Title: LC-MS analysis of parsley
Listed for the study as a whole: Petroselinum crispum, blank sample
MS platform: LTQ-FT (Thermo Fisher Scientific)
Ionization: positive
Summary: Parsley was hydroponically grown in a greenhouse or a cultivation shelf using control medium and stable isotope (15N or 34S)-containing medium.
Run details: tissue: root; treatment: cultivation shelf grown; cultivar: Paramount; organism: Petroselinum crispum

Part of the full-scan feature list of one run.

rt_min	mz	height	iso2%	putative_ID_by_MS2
75.13	562.0730	2.9e4	-
75.13	391.2815	1.9e4	-
75.60	517.1844	2.9e5	-
75.60	435.2480	1.2e5	-
75.60	730.3729	4.3e4	-
75.90	355.2269	1.1e4	-
76.21	417.1902	2.1e6	-	C23H29O7+
76.21	435.2007	1.3e6	-	C23H31O8+
76.21	518.8374	1.5e4	-
76.43	700.3614	4.5e5	-	C35H48F2N7O6+
76.43	1127.6226	1.9e4	-
76.43	1382.1245	1.5e4	-
77.04	407.2537	3.4e5	-	C22H35N2O5+
77.04	271.1876	1.2e4	-
77.64	325.2550	1.5e4	-
77.94	435.2491	7.6e4	-
78.23	359.2325	6.0e5	-	C21H31N2O3+
78.23	419.2536	4.5e5	-	C23H35N2O5+
78.23	691.0966	3.4e4	-
78.23	483.7218	1.3e4	-
78.46	937.3040	1.7e5	-
78.46	239.2122	6.7e3	-
79.04	403.2222	8.1e5	-	C22H31N2O5+
79.04	485.2872	2.6e4	-
79.04	1124.1114	1.8e4	-
79.64	478.2922	2.5e6	-
79.94	824.4135	1.8e5	-
80.55	635.4413	1.2e5	-
80.86	381.2433	1.7e4	-
80.86	1127.6212	1.5e4	-
80.86	451.2471	9.6e3	-
81.44	520.3388	8.6e6	6
81.44	854.4256	1.3e5	-
81.44	967.4156	3.0e4	-
81.44	376.2867	1.1e4	-
81.69	747.0867	2.7e4	-
81.69	748.6418	2.5e4	-
81.69	518.0886	1.4e4	-
81.99	700.3604	4.7e4	-
82.28	939.3212	3.5e5	-
82.53	271.0962	8.3e5	-
82.53	565.1571	2.4e4	-
82.53	826.4348	1.5e4	-
82.80	373.2478	3.1e6	-	C22H33N2O3+
82.80	341.2502	9.2e4	-	C20H37O2S+
82.80	964.8254	6.1e4	-
82.80	343.2661	5.3e4	-
82.80	614.7412	4.9e4	-
82.80	561.1957	4.9e4	-
82.80	345.2810	2.9e4	-
82.80	323.2401	2.3e4	-
82.80	359.2611	2.2e4	-
82.99	520.3388	5.4e6	6	C26H50NO7P [M+H]+
82.99	824.4126	9.2e5	-
82.99	832.6245	2.1e5	-
82.99	612.6473	3.2e4	-
82.99	518.4664	2.3e4	-
82.99	520.7176	2.2e4	-
82.99	483.7205	2.2e4	-
83.28	968.5945	7.2e4	-
83.28	537.3315	6.0e4	-
83.28	518.8349	2.1e4	-
84.15	522.2820	7.5e5	-
84.45	449.2660	2.6e5	-
84.45	337.2735	1.8e5	-	C21H37O3+
84.45	466.2928	3.7e4	-
84.45	431.2550	2.5e4	-
84.69	471.2471	2.2e4	-
85.21	967.4300	5.8e4	-
85.21	843.0938	4.3e4	-
85.50	651.1550	2.8e4	-
85.80	747.0920	4.4e4	-
86.83	1040.4678	5.8e5	-
86.98	271.0963	3.5e6	-
86.98	203.0336	3.2e6	-	C11H7O4+
86.98	244.0602	1.4e6	-
86.98	962.2495	2.7e5	-
86.98	562.9538	2.4e5	-
86.98	519.2123	2.3e5	-
86.98	959.6769	2.0e5	-
86.98	967.4090	2.0e5	-
86.98	560.3222	1.8e5	-
86.98	610.5667	1.5e5	-
86.98	481.1339	1.4e5	-
86.98	847.0653	1.4e5	-
86.98	613.6931	1.3e5	-
87.12	727.5073	1.5e7	-
87.12	768.5347	6.5e6	-
87.12	485.3411	6.0e6	7	C34H45O2+
87.12	745.5184	4.4e6	-
87.12	544.3782	3.5e6	-
87.12	786.5446	3.3e6	-
87.12	526.3673	2.7e6	-
87.12	710.5008	2.2e6	-
87.12	671.4822	1.8e6	-
87.12	503.3515	1.6e6	-
87.12	467.3299	1.5e6	-
87.12	284.2006	1.4e6	-	C19H26NO+
87.12	357.2209	6.3e5	-
87.12	508.3574	5.1e5	-
